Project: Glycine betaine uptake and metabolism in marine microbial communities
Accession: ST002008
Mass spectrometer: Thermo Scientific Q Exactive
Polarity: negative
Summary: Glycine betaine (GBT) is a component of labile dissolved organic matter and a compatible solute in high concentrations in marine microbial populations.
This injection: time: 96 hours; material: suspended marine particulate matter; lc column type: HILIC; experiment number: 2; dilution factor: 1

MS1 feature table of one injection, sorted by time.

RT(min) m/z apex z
8.54 131.0353 6.1e5 -
8.54 130.0400 6.0e5 -
8.54 171.0669 5.6e5 -
8.54 118.0399 4.8e5 -
8.54 159.0669 3.7e5 -
8.54 105.0447 3.7e5 -
8.54 186.0779 3.6e5 -
8.54 151.0252 2.4e5 -
8.54 150.8857 1.6e5 -
8.54 196.0635 1.5e5 -
8.56 129.0911 1.4e5 -
8.57 178.8582 1.8e5 -
8.57 115.0390 1.6e5 -
8.57 88.0028 1.4e5 -
8.57 204.8249 8.7e4 -
8.57 242.1036 7.1e4 -
8.59 208.9342 3.4e5 -
8.59 61.1153 1.3e5 -
8.59 152.8828 1.3e5 -
8.59 284.2680 8.5e4 -
8.59 179.8596 8.2e4 -
8.64 61.0174 5.3e5 -
8.64 256.0594 1.5e5 -
8.65 145.0510 8.1e5 -
8.65 92.0242 7.2e5 -
8.65 91.0290 6.6e5 -
8.65 65.0133 6.1e5 -
8.65 148.0507 4.6e5 -
8.65 136.0506 4.5e5 -
8.65 134.0349 4.0e5 -
8.65 163.0617 4.0e5 -
8.65 82.0286 3.2e5 -
8.65 107.0240 2.8e5 -
8.65 99.0188 2.7e5 -
8.65 68.0130 2.6e5 -
8.65 81.0446 2.2e5 -
8.65 123.0553 2.2e5 -
8.65 114.0185 1.4e5 -
8.67 96.9209 2.5e5 -
8.67 72.0079 1.2e5 -
8.67 180.0521 7.9e4 -
8.67 117.0182 6.9e4 -
8.68 129.8919 7.0e5 -
8.68 61.9986 1.3e5 -
8.68 268.8012 1.0e5 -
8.68 154.0419 9.5e4 -
8.68 100.0392 7.0e4 -
8.70 60.9796 3.7e5 -
8.70 61.0034 3.7e5 -
8.70 61.0047 1.9e5 -
8.70 128.0342 9.5e4 -
8.70 188.8473 8.8e4 -
8.71 60.9830 8.9e5 -
8.71 286.9120 1.4e5 -
8.71 156.9967 8.0e4 -
8.73 150.0412 7.5e5 -
8.73 174.8603 1.7e5 -
8.73 133.0145 1.3e5 -
8.73 284.2678 1.2e5 -
8.73 214.0801 7.0e4 -
8.74 189.0156 3.9e5 -
8.74 177.8593 1.7e5 -
8.74 256.2362 1.2e5 -
8.74 182.8559 8.7e4 -
8.76 136.0120 1.4e5 -
8.76 125.8990 6.2e4 -
8.78 186.0181 2.2e5 -
8.78 191.0127 1.6e5 -
8.78 124.0505 1.6e5 -
8.79 130.0400 6.8e5 -
8.79 131.0352 5.9e5 -
8.79 171.0667 5.3e5 -
8.79 120.0556 5.1e5 -
8.79 121.0508 5.1e5 -
8.79 157.0510 4.9e5 -
8.79 133.0509 4.5e5 -
8.79 91.0290 4.4e5 -
8.79 90.0085 3.5e5 -
8.79 134.0349 3.3e5 -
8.79 159.0667 3.3e5 -
8.79 172.0621 2.3e5 -
8.79 177.0774 1.9e5 -
8.79 150.0663 1.7e5 -
8.79 173.0459 1.6e5 -
8.79 225.0891 1.6e5 -
8.79 187.0617 1.5e5 -
8.79 110.0348 1.5e5 -
8.79 144.0558 1.5e5 -
8.79 160.0506 1.4e5 -
8.79 156.0424 1.3e5 -
8.79 213.0886 7.3e4 -
8.81 98.9728 9.3e4 -
8.82 74.0235 1.1e5 -
8.85 110.9248 3.2e5 -
8.85 112.9845 1.6e5 -
8.87 144.8687 3.9e5 -
8.87 60.9734 9.3e4 -
8.88 286.8802 6.4e4 -
8.90 72.9919 7.3e4 -
8.90 102.0549 6.7e4 -
8.92 201.1127 1.5e5 -
8.92 137.0347 9.0e4 -
8.92 87.0188 7.8e4 -
8.95 145.0510 6.7e5 -
8.95 131.0353 4.7e5 -
8.95 130.0400 4.3e5 -
8.95 120.0556 4.0e5 -
8.95 136.0506 2.5e5 -
8.95 144.0557 2.1e5 -
8.95 198.0779 1.8e5 -
8.95 123.0553 1.5e5 -
8.95 124.0506 1.4e5 -
8.95 177.0774 1.3e5 -
8.95 212.9477 5.7e4 -
8.96 60.9667 5.7e5 -
8.96 164.0344 8.5e4 -
9.01 196.0641 1.2e5 -
9.02 60.9829 5.9e5 -
9.02 60.8697 3.4e5 -
9.02 289.0698 3.3e5 -
9.02 97.9719 1.7e5 -
9.04 117.0182 9.6e4 -
9.04 291.0668 9.0e4 -
9.04 95.9790 7.2e4 -
9.05 61.0099 8.1e4 -
9.07 60.9819 5.2e5 -
9.09 60.8697 3.0e5 -
9.09 103.9978 6.1e4 -
9.10 246.0572 3.2e5 -
9.10 146.0714 7.0e4 -
9.10 128.0342 5.6e4 -
9.10 165.0773 4.7e4 -
9.12 152.9949 5.1e4 -
9.13 131.0353 3.8e5 -
9.13 128.8996 1.3e5 -
9.13 189.0775 1.1e5 -
9.13 116.0243 8.8e4 -
9.13 162.0665 8.5e4 -
9.13 184.0621 7.2e4 -
9.13 119.0241 7.1e4 -
9.13 216.0886 5.8e4 -
9.13 161.0457 5.3e4 -
9.15 134.8640 8.4e5 -
9.15 121.0508 3.5e5 -
9.15 112.9845 3.4e5 -
9.15 66.0085 2.1e5 -
9.15 122.0349 1.5e5 -
9.15 93.0082 1.0e5 -
9.15 149.0458 9.8e4 -
9.15 348.8696 9.0e4 -
9.15 108.0192 7.8e4 -
9.15 173.0461 7.5e4 -
9.15 74.0234 6.8e4 -
9.15 61.0367 6.3e4 -
9.15 140.0456 5.9e4 -
9.15 214.0802 4.7e4 -
9.15 116.9275 4.4e4 -
9.18 270.1116 9.5e4 -
9.18 100.9699 4.2e4 -
9.20 288.8773 6.1e4 -
9.20 61.9912 5.7e4 -
9.21 61.9986 7.9e4 -
9.21 208.0612 5.5e4 -
9.23 60.9831 4.1e5 -
9.23 173.0814 1.5e5 -
9.23 286.8802 7.2e4 -
9.23 128.0092 3.7e4 -
9.24 272.1085 5.4e4 -
9.26 140.9748 2.2e5 -
9.28 60.9831 4.4e5 -
9.29 65.9972 1.1e5 -
9.29 217.1079 9.6e4 -
9.29 256.2363 4.7e4 -
9.31 127.0754 1.4e5 -
9.32 99.9690 8.2e4 -
9.34 164.0344 3.8e4 -
9.35 330.4812 5.6e4 -
9.35 124.1208 4.9e4 -
9.37 171.0656 4.3e5 -
9.37 412.1475 6.9e4 -
9.37 128.0342 4.2e4 -
9.39 188.0923 9.5e4 -
9.39 464.9862 5.2e4 -
9.40 108.9186 6.7e4 -
9.40 106.9216 6.1e4 -
9.40 407.9885 5.3e4 -
9.40 88.0391 4.0e4 -
9.40 84.0272 3.5e4 -
9.42 89.9685 2.1e5 -
9.42 197.9727 2.1e5 -
9.42 125.9453 1.2e5 -
9.42 329.4827 6.6e4 -
9.42 164.0456 5.1e4 -
9.42 172.0691 4.4e4 -
9.42 104.0242 3.0e4 -
9.43 138.0662 5.5e4 -
9.43 61.9982 5.4e4 -
9.43 135.0441 4.3e4 -
9.43 288.8771 3.2e4 -
9.45 142.9719 4.6e5 -
